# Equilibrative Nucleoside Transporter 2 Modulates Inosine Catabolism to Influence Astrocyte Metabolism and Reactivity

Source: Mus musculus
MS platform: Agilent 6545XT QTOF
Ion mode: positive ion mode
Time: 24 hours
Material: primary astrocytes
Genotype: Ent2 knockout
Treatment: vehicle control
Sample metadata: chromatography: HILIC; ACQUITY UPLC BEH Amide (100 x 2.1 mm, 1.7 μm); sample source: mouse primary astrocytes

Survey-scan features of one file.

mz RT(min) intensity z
288.288 0.59 3.0e2 -
183.102 0.60 2.7e2 -
85.065 0.60 2.4e2 -
290.883 0.62 4.0e2 -
139.095 0.63 3.6e2 -
180.978 0.64 3.4e2 -
393.285 0.64 3.2e2 -
119.087 0.64 2.6e2 -
241.002 0.65 4.7e2 -
83.998 0.65 2.9e2 -
84.996 0.66 3.7e2 -
109.064 0.66 3.1e2 -
399.346 0.68 3.6e2 -
124.076 0.68 4.2e2 -
152.070 0.69 3.7e2 -
198.196 0.72 3.5e2 -
143.117 0.72 3.2e2 -
122.096 0.73 4.1e2 -
149.023 0.73 4.1e2 -
290.883 0.76 3.1e2 -
266.864 0.78 3.2e2 -
117.110 0.79 3.1e2 -
686.356 0.82 1.0e3 -
281.050 0.82 7.8e2 -
646.372 0.82 5.8e2 -
109.101 0.82 3.4e2 -
502.315 0.83 1.4e3 -
437.193 0.83 1.4e3 -
313.273 0.83 1.2e3 -
485.288 0.83 1.1e3 -
445.118 0.83 9.0e2 -
167.055 0.83 8.8e2 -
480.156 0.83 8.5e2 -
207.032 0.83 7.4e2 -
628.192 0.83 6.2e2 -
389.110 0.83 4.5e2 -
77.038 0.83 3.8e2 -
91.054 0.83 9.0e2 -
251.999 0.84 1.0e3 -
372.976 0.84 7.4e2 -
107.086 0.84 6.5e2 -
397.201 0.84 4.6e2 -
485.963 0.85 1.2e3 -
719.928 0.85 1.0e3 -
489.958 0.85 6.8e2 -
1074.869 0.85 6.4e2 -
602.946 0.85 5.0e2 -
959.884 0.85 4.8e2 -
316.321 0.85 3.3e2 -
387.192 0.86 1.4e3 -
955.890 0.86 7.7e2 -
838.907 0.86 7.1e2 -
840.905 0.86 7.0e2 -
253.996 0.86 6.3e2 -
1193.848 0.86 3.3e2 -
142.122 0.86 3.1e2 -
1191.852 0.86 2.9e2 -
604.944 0.87 8.2e2 -
725.919 0.87 6.8e2 -
1076.866 0.88 5.6e2 -
842.902 0.88 4.2e2 -
957.887 0.88 7.5e2 -
1072.872 0.91 5.0e2 -
606.941 0.92 5.0e2 -
244.263 0.93 8.2e2 -
218.210 0.93 8.1e2 -
251.185 0.93 8.0e2 -
564.356 0.93 6.8e2 -
289.162 0.93 5.7e2 -
432.279 0.93 1.3e3 -
388.253 0.93 1.3e3 -
476.305 0.93 9.3e2 -
520.331 0.93 7.8e2 -
344.227 0.93 7.7e2 -
122.096 0.93 4.2e2 -
608.383 0.93 4.1e2 -
349.183 0.93 3.6e2 -
327.200 0.94 5.0e2 -
172.132 0.94 3.0e2 -
143.018 0.95 1.1e3 -
130.159 0.95 8.5e2 -
158.996 0.95 7.0e2 -
163.959 0.95 6.6e2 -
305.157 0.95 5.9e2 -
84.996 0.95 5.9e2 -
434.312 0.95 4.1e2 -
138.910 0.95 3.3e2 -
194.117 0.96 1.2e3 -
101.008 0.96 1.1e3 -
473.263 0.96 9.6e2 1
141.109 0.96 8.7e2 -
202.179 0.96 6.2e2 -
179.938 0.96 3.3e2 -
152.070 0.97 5.0e2 -
726.881 0.97 4.9e2 -
158.165 0.98 5.0e2 -
144.015 0.98 3.8e2 -
217.104 0.99 5.9e2 -
74.096 0.99 3.8e2 -
261.130 1.00 7.4e2 -
